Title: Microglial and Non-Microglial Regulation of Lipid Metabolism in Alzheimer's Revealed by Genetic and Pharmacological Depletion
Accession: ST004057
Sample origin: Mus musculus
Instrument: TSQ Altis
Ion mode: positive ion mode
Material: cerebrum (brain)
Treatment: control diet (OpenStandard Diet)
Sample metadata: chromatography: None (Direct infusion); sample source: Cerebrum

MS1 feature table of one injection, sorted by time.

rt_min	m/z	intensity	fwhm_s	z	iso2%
0.45	717.9	8.4e4	7	-	-
0.45	745.2	7.8e4	7	-	-
0.45	772.9	7.8e4	9	-	-
0.45	571.1	7.6e4	7	-	-
0.45	729.1	6.9e4	6	-	-
0.45	667.3	6.5e4	6	-	-
0.47	710.3	1.3e5	11	-	-
0.47	970.0	7.0e4	14	-	-
0.48	517.4	1.6e5	7	-	-
0.48	532.1	9.6e4	8	-	-
0.48	532.9	9.5e4	16	-	-
0.48	914.2	8.0e4	8	-	-
0.48	842.9	7.7e4	9	-	-
0.48	663.1	7.4e4	12	-	-
0.48	534.6	6.7e4	8	-	-
0.48	552.8	6.5e4	6	-	-
0.48	590.1	6.5e4	9	-	-
0.50	583.4	1.7e5	5	1	-
0.50	868.0	1.1e5	7	-	-
0.50	869.0	1.0e5	11	-	-
0.50	673.9	9.4e4	7	-	-
0.50	822.9	9.0e4	5	-	-
0.50	760.0	8.5e4	7	-	-
0.50	595.1	8.4e4	3	-	-
0.50	670.2	7.4e4	8	-	-
0.50	702.0	7.3e4	8	-	-
0.50	885.3	7.1e4	10	-	-
0.50	851.6	6.9e4	9	-	-
0.50	883.0	6.7e4	6	-	-
0.50	579.6	6.4e4	6	-	-
0.52	735.7	1.3e5	4	-	-
0.52	907.0	1.1e5	11	-	-
0.52	906.2	9.0e4	5	-	-
0.52	720.3	8.0e4	9	-	-
0.52	845.8	8.0e4	6	-	-
0.53	755.5	2.7e5	5	-	-
0.53	756.5	2.3e5	4	-	-
0.53	652.4	1.6e5	3	1	-
0.53	750.2	1.4e5	9	-	-
0.53	749.2	1.3e5	10	-	-
